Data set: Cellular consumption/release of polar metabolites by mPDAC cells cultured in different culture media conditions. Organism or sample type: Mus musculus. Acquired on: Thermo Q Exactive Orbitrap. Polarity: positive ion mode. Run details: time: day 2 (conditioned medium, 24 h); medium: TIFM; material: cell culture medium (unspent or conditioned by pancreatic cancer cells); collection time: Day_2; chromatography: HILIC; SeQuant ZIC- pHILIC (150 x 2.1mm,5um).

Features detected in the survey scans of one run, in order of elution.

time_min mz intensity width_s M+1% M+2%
6.84 188.450 1.7e5 8 - -
6.84 341.021 1.7e5 5 - -
6.84 155.107 1.6e5 12 - -
6.84 250.890 1.6e5 8 - -
6.84 95.342 1.4e5 6 - -
6.86 473.179 6.9e5 12 - -
6.86 178.073 2.2e5 12 - -
6.86 134.032 1.8e5 8 - -
6.86 78.587 1.7e5 5 - -
6.86 469.810 1.7e5 10 - -
6.86 315.159 1.7e5 15 - -
6.86 148.061 1.5e5 7 - -
6.86 257.170 1.3e5 17 - -
6.88 151.058 9.1e5 17 - -
6.88 388.191 2.7e5 14 - -
6.88 477.167 2.7e5 11 - -
6.88 206.095 2.2e5 15 - -
6.88 172.097 1.7e5 17 - -
6.88 207.104 1.5e5 7 - -
6.88 464.247 1.3e5 5 - -
6.88 94.053 1.3e5 7 - -
6.88 356.372 1.3e5 10 - -
6.88 206.076 9.4e4 6 - -
6.90 400.245 2.6e5 32 - -
6.90 415.212 2.6e5 60 - -
6.90 274.275 2.5e5 86 - -
6.90 185.129 2.4e5 11 - -
6.90 310.311 2.1e5 47 - -
6.90 336.327 2.0e5 17 - -
6.90 753.793 1.8e5 12 - -
6.90 227.080 1.8e5 10 - -
6.90 226.181 1.7e5 30 - -
6.90 160.076 1.2e5 8 - -
6.90 200.165 1.1e5 43 - -
6.90 91.113 1.0e5 17 - -
6.90 98.830 6.8e4 5 - -
6.92 339.346 5.4e5 71 - -
6.92 191.085 4.1e5 15 - -
6.92 132.081 3.1e5 20 - -
6.92 165.114 2.6e5 73 - -
6.92 168.139 1.9e5 87 - -
6.92 194.023 1.7e5 11 - -
6.92 184.731 1.0e5 11 - -
6.94 159.092 5.9e5 18 - -
6.94 246.125 2.2e5 14 - -
6.94 197.019 1.7e5 10 - -
6.94 150.072 1.4e5 10 - -
6.94 342.203 1.4e5 43 - -
6.94 245.150 9.5e4 6 - -
6.96 144.081 4.6e5 17 - -
6.96 150.077 3.3e5 12 - -
6.96 170.061 2.9e5 14 - -
6.96 249.062 2.4e5 18 - -
6.96 206.115 2.1e5 17 - -
6.96 128.071 1.4e5 25 - -
6.96 146.082 1.4e5 18 - -
6.96 201.160 1.1e5 19 - -
6.96 130.062 9.1e4 56 - -
6.98 90.092 5.3e5 17 - -
6.98 216.135 3.0e5 19 - -
6.98 239.107 2.7e5 20 - -
6.98 199.108 2.1e5 20 - -
6.98 335.004 1.4e5 8 - -
6.98 244.191 1.3e5 14 - -
6.98 482.406 1.1e5 6 - -
6.98 161.066 1.1e5 32 - -
6.98 424.008 1.1e5 8 - -
6.98 117.066 9.6e4 12 - -
6.98 224.260 9.5e4 6 - -
7.00 146.060 7.7e5 17 - -
7.00 130.065 1.7e5 14 - -
7.00 638.036 1.6e5 17 - -
7.00 553.781 1.2e5 8 - -
7.00 115.971 7.9e4 6 - -
7.02 113.108 4.4e5 15 - -
7.02 205.088 1.5e5 12 - -
7.02 174.149 1.2e5 7 - -
7.02 143.073 1.2e5 18 - -
7.02 207.105 1.1e5 10 - -
7.02 228.124 9.8e4 53 - -
7.02 443.230 6.3e4 7 - -
7.02 189.070 6.0e4 8 - -
7.04 170.118 9.7e4 12 - -
7.04 204.114 9.1e4 5 - -
7.04 264.160 5.8e4 25 - -
7.04 227.140 5.4e4 29 - -
7.04 344.229 5.3e4 11 - -
7.06 118.123 3.5e5 13 - -
7.06 118.083 2.7e5 15 - -
7.06 332.186 1.2e5 49 - -
7.06 220.134 1.0e5 19 - -
7.06 215.103 7.0e4 6 - -
7.06 188.439 5.5e4 7 - -
7.06 98.072 5.5e4 15 - -
7.08 147.077 3.1e5 20 - -
7.08 155.155 1.8e5 19 - -
7.08 198.113 8.6e4 56 - -
7.08 136.097 6.6e4 13 - -
7.10 279.135 9.6e4 15 - -
7.10 159.449 7.2e4 18 - -
7.10 753.763 6.0e4 6 - -
7.10 151.087 5.6e4 8 - -
7.12 193.134 2.0e5 86 - -
7.12 262.145 9.2e4 35 - -
7.12 84.045 8.3e4 26 - -
7.12 180.102 6.8e4 17 - -
7.12 294.207 4.4e4 20 - -
7.12 250.192 4.2e4 7 - -
7.14 581.428 1.0e5 19 47 -
7.14 212.129 8.8e4 13 - -
7.14 104.067 7.2e4 13 - -
7.14 261.160 5.3e4 13 - -
7.14 256.175 5.2e4 5 - -
7.14 180.676 5.0e4 7 - -
7.16 373.136 1.0e5 10 - -
7.16 347.071 9.3e4 16 - -
7.16 230.114 8.3e4 24 - -
7.16 231.125 6.4e4 31 - -
7.16 85.201 5.0e4 10 - -
7.16 98.817 4.5e4 10 - -
7.18 205.085 3.9e5 15 - -
7.18 102.128 1.7e5 18 - -
7.18 174.097 9.7e4 31 - -
7.18 261.040 6.9e4 13 - -
7.18 464.218 6.6e4 8 - -
7.18 190.083 6.5e4 20 - -
7.18 212.165 6.4e4 23 - -
7.18 228.233 6.3e4 29 - -
7.18 192.160 5.6e4 10 - -
7.18 214.181 5.6e4 31 - -
7.18 244.056 5.5e4 12 - -
7.18 745.220 5.3e4 6 - -
7.18 772.079 4.7e4 8 - -
7.18 276.145 4.5e4 7 - -
7.20 171.077 8.5e5 27 - -
7.20 222.098 7.5e5 16 - -
7.20 176.094 4.9e5 21 - -
7.20 174.014 1.1e5 17 - -
7.20 144.066 1.0e5 32 - -
7.20 264.110 9.8e4 16 - -
7.20 259.191 7.6e4 54 - -
7.20 212.150 7.1e4 30 - -
7.20 288.058 6.7e4 12 - -
7.20 235.081 6.5e4 16 - -
7.20 193.119 6.4e4 19 - -
7.20 212.113 6.4e4 13 - -
7.20 201.113 6.3e4 16 - -
7.20 215.176 5.4e4 10 - -
7.20 231.135 5.1e4 11 - -
7.20 252.054 5.0e4 5 - -
7.20 131.017 4.9e4 10 - -
7.20 193.095 4.9e4 11 - -
7.20 605.249 4.7e4 12 - -
7.20 586.853 4.6e4 8 - -
7.22 266.076 8.9e5 16 - -
7.22 204.087 6.1e5 14 - -
7.22 138.055 5.2e5 18 - -
7.22 194.103 4.8e5 17 - -
7.22 186.077 1.9e5 17 - -
7.22 152.032 1.1e5 18 - -
7.22 134.064 1.1e5 12 - -
7.22 152.094 1.1e5 11 - -
7.22 285.106 9.0e4 17 - -
7.22 279.160 8.2e4 23 - -
7.22 215.041 7.3e4 7 - -
7.22 216.124 6.8e4 13 - -
7.22 177.070 5.9e4 31 - -
7.22 103.956 5.7e4 23 - -
7.22 307.102 5.3e4 8 - -
7.24 245.091 3.2e5 14 - -
7.24 348.067 3.1e5 16 12 -
7.24 259.093 1.2e5 13 - -
7.24 212.087 8.1e4 19 - -
7.24 267.110 7.6e4 10 - -
7.24 172.153 7.1e4 47 - -
7.24 195.996 7.0e4 16 - -
7.24 157.049 6.8e4 14 - -
7.24 285.120 6.8e4 14 - -
7.24 230.125 6.8e4 16 - -
7.24 119.084 6.1e4 17 - -
7.24 198.076 5.9e4 17 - -
7.24 500.892 5.8e4 24 - -
7.24 219.077 5.7e4 30 - -
7.24 147.081 5.5e4 16 - -
7.24 105.068 5.3e4 25 - -
7.24 284.198 4.7e4 14 - -
7.24 227.066 4.6e4 11 - -
7.26 168.077 2.8e5 50 - -
7.26 229.123 2.3e5 11 - -
7.26 280.140 2.0e5 13 - -
7.26 222.113 1.1e5 30 - -
7.26 455.182 1.0e5 17 - -
7.26 426.045 9.6e4 13 - -
7.26 188.129 9.2e4 23 - -
7.26 340.349 6.2e4 19 - -
7.26 334.191 6.2e4 19 - -
7.26 200.055 6.1e4 37 - -
7.26 181.015 5.7e4 10 - -
7.26 74.060 5.4e4 24 - -
7.26 256.176 5.2e4 22 - -
